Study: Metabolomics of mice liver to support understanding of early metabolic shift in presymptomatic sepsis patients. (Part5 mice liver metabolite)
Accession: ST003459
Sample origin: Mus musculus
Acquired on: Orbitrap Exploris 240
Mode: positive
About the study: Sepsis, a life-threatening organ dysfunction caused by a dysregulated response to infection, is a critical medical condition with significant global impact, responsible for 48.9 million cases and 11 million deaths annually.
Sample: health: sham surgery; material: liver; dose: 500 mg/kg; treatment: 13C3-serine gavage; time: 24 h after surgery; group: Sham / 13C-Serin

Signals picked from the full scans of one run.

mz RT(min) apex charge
770.608 7.10 4.3e5 -
771.442 7.10 3.8e5 -
939.961 7.10 3.4e5 -
705.305 7.10 3.4e5 -
471.258 7.10 3.2e5 -
664.331 7.10 3.1e5 -
185.117 7.10 2.2e5 -
473.280 7.11 1.6e6 -
834.433 7.11 1.1e6 1
684.382 7.11 1.0e6 -
146.118 7.11 7.7e5 -
511.328 7.11 6.9e5 -
769.515 7.11 6.3e5 -
830.456 7.11 3.9e5 -
867.467 7.11 2.6e5 -
771.063 7.11 2.6e5 -
842.461 7.11 1.8e5 -
241.204 7.12 1.7e6 -
566.299 7.12 1.7e6 -
764.407 7.12 5.7e5 -
784.939 7.12 5.6e5 -
84.960 7.12 2.7e5 -
717.593 7.13 1.8e6 3
861.110 7.13 1.4e6 -
861.310 7.13 1.4e6 -
860.910 7.13 1.3e6 -
718.095 7.13 1.2e6 -
698.908 7.13 1.0e6 2
861.512 7.13 8.5e5 -
717.426 7.13 7.2e5 -
758.109 7.13 7.1e5 3
466.274 7.13 6.7e5 -
615.367 7.13 5.9e5 -
758.608 7.13 5.8e5 -
720.098 7.13 4.3e5 -
615.224 7.13 4.3e5 -
677.169 7.13 3.6e5 -
766.636 7.13 3.5e5 -
593.328 7.14 1.6e6 -
821.459 7.14 1.0e6 2
